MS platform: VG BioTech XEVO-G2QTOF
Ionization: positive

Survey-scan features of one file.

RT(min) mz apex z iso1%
0.95 311.127 9.5e3 1 17
0.95 302.133 2.2e3 - -
0.95 198.040 1.1e3 - -
0.95 553.158 1.8e3 - -
0.96 407.114 3.1e3 1 17
0.96 163.060 2.1e3 - -
0.96 327.122 1.4e3 - -
0.96 476.008 1.1e3 1 17
0.96 116.071 1.6e4 1 9
0.96 182.030 2.8e3 - -
0.96 127.039 2.6e3 - -
0.96 244.093 1.9e3 - -
0.96 70.066 9.6e2 - -
0.96 261.038 3.0e3 - -
0.96 553.154 2.2e3 - -
0.96 360.096 1.8e3 - -
0.96 118.032 1.3e3 - -
0.96 279.048 1.6e3 - -
0.96 543.132 1.4e3 - -
0.96 633.109 1.1e3 - -
0.96 97.028 9.9e2 - -
0.96 175.109 9.9e2 - -
0.97 325.113 2.5e3 - -
0.97 145.049 1.7e3 - -
0.97 212.059 9.1e3 - -
0.97 344.083 2.4e3 1 16
0.97 197.047 2.1e3 - -
0.97 124.039 1.3e3 - -
0.97 441.102 1.0e3 - -
0.97 381.080 3.5e3 - -
0.97 476.013 1.2e3 - -
0.97 358.099 1.5e4 1 19
0.97 132.048 1.2e3 - -
0.97 198.042 2.2e3 - -
0.97 438.057 2.1e3 - -
0.98 85.029 1.4e3 - -
0.98 834.087 1.0e3 - -
0.98 332.134 1.6e3 - -
0.98 128.053 1.3e3 - -
0.99 396.055 2.9e3 - -
0.99 129.018 1.9e3 - -
1.00 196.047 1.5e4 - -
1.00 141.018 4.3e3 1 11
1.00 95.013 3.4e3 - -
1.00 177.040 4.6e3 - -
1.00 130.087 2.9e3 - -
1.00 210.062 1.2e3 - -
1.01 360.094 1.0e3 - -
1.01 162.022 1.9e3 - -
1.01 308.092 1.4e4 - -
1.02 113.024 1.4e3 1 8
1.02 179.049 5.0e3 - -
1.02 309.095 1.9e3 - -
1.02 233.060 1.8e3 - -
1.03 118.086 3.0e3 - -
1.10 175.024 1.7e3 - -
1.13 130.049 9.6e2 - -
1.20 131.034 1.3e3 - -
1.21 95.013 1.3e3 1 8
1.21 95.014 1.3e3 1 8
1.22 177.039 1.8e3 - -
1.22 141.018 2.2e3 - -
1.22 129.018 1.1e3 - -
1.27 118.086 1.0e3 1 7
1.29 212.059 3.6e3 - -
1.36 130.086 1.0e3 - -
1.36 179.052 9.6e2 - -
1.41 182.030 1.0e3 - -
1.46 302.133 1.2e3 - -
1.51 233.058 1.1e3 - -
1.54 141.958 1.1e3 - -
1.60 233.059 1.7e3 - -
1.60 309.093 1.4e3 - -
1.61 308.091 9.6e3 - -
1.61 179.048 4.2e3 - -
1.61 162.022 1.8e3 1 8
1.65 196.046 1.2e3 1 9
1.70 130.050 2.0e3 - -
1.70 326.967 1.9e3 - -
1.71 228.967 1.1e3 - -
1.78 117.019 1.3e3 - -
1.82 326.968 2.2e3 - -
1.82 303.952 2.1e3 - -
1.82 285.941 1.4e3 - -
1.83 228.967 1.1e3 - -
1.84 211.965 1.6e3 - -
1.84 285.938 1.1e3 - -
1.84 182.081 1.1e3 - -
1.87 411.011 1.3e3 1 22
1.87 332.134 1.2e3 - -
1.87 196.046 2.7e4 1 10
1.87 358.099 1.1e4 1 16
1.87 130.032 1.0e3 - -
1.88 132.048 1.8e3 - -
1.88 128.053 1.7e3 - -
1.88 130.033 1.2e3 - -
1.88 146.064 1.6e3 1 13
1.88 198.043 2.8e3 - -
1.91 241.155 1.1e3 1 16
1.91 136.075 3.3e3 - -
1.91 147.046 1.1e3 - -
1.92 182.081 8.1e3 - -
1.92 165.055 5.6e3 - -
1.92 147.045 1.2e3 - -
1.92 123.044 9.7e2 - -
1.94 121.065 4.1e3 - -
1.94 138.091 1.2e3 - -
1.96 268.104 4.7e3 - -
1.96 136.062 2.3e3 1 14
2.00 152.057 1.4e3 1 8
2.01 210.062 2.2e3 1 12
2.01 372.113 9.7e2 - -
2.01 372.109 1.0e3 - -
2.02 132.102 8.4e3 - -
2.02 86.097 2.0e3 - -
2.03 133.105 9.9e2 - -
2.08 158.961 1.5e3 - -
2.09 180.088 4.1e3 1 12
2.12 254.160 1.2e3 - -
2.12 254.163 1.1e3 - -
2.12 124.039 2.6e3 - -
2.15 144.048 3.3e3 - -
2.15 306.100 1.2e4 1 16
2.15 145.049 1.2e3 - -
2.16 308.100 9.7e2 - -
2.16 178.126 9.7e2 1 20
2.17 146.060 1.1e3 1 11
2.17 233.981 9.7e2 - -
2.24 180.065 2.7e3 - -
2.25 209.044 3.7e3 1 12
2.25 226.071 8.4e3 1 13
2.26 210.076 2.8e3 - -
2.26 164.070 1.4e3 - -
2.28 147.047 2.9e3 - -
2.28 146.063 7.8e3 1 11
2.28 129.036 1.9e3 1 12
2.37 167.089 1.6e3 - -
2.38 166.086 1.6e4 - -
2.38 149.060 1.1e3 - -
2.38 120.080 1.9e4 1 11
2.38 131.048 1.5e3 1 11
2.41 241.054 1.5e3 - -
2.42 240.050 1.2e4 - -
2.43 252.073 1.0e3 1 25
2.43 158.081 3.1e3 - -
2.43 384.114 2.3e3 - -
2.47 240.048 1.3e3 - -
2.47 439.217 1.1e3 1 24
2.51 220.118 3.1e3 1 14
2.53 206.044 1.4e3 1 13
2.54 128.143 9.9e2 - -
2.54 192.141 6.6e3 - -
2.60 392.101 2.1e3 1 19
2.64 130.064 1.1e3 - -
2.65 238.094 1.0e3 - -
2.69 186.955 1.0e3 - -
2.71 136.062 1.4e3 - -
2.72 298.097 4.6e3 - -
2.73 485.119 3.2e3 1 29
2.80 160.080 2.7e3 - -
2.81 158.962 1.7e3 - -
2.84 206.102 1.1e3 1 14
2.84 188.071 3.1e4 1 13
2.84 146.060 2.8e3 - -
2.85 205.098 7.6e3 - -
2.85 159.092 1.1e3 - -
2.86 277.166 1.8e3 1 19
2.87 193.050 1.1e3 - -
2.88 162.041 1.3e3 - -
2.90 180.052 2.5e3 - -
2.90 132.049 1.5e3 - -
2.90 191.035 5.4e3 - -
2.92 163.076 1.9e3 - -
2.93 131.049 5.2e3 - -
2.99 186.956 9.8e2 - -
3.06 161.061 1.1e3 1 21
3.07 252.109 4.8e3 - -
3.07 414.159 1.7e3 - -
3.07 202.126 1.5e3 - -
3.07 277.166 4.2e3 - -
3.08 414.162 1.4e3 - -
3.10 208.062 4.3e3 - -
3.10 369.111 6.7e3 1 20
3.10 209.056 2.0e3 1 14
3.10 174.037 9.5e2 - -
3.11 207.059 2.9e4 - -
3.11 131.068 1.1e3 1 8
3.11 189.048 1.1e3 - -
3.11 130.065 7.5e3 - -
3.13 757.220 4.2e3 1 33
3.15 449.107 4.1e3 1 25
3.15 611.159 4.0e3 1 33
3.15 193.049 1.2e3 1 19
3.16 130.159 2.1e3 1 6
3.19 1137.284 1.3e3 - -
3.22 219.103 2.1e3 - -
3.23 1139.303 1.1e3 - -
3.25 1137.295 6.0e3 1 54
3.25 307.178 1.8e3 1 18
3.25 123.045 1.2e3 - -
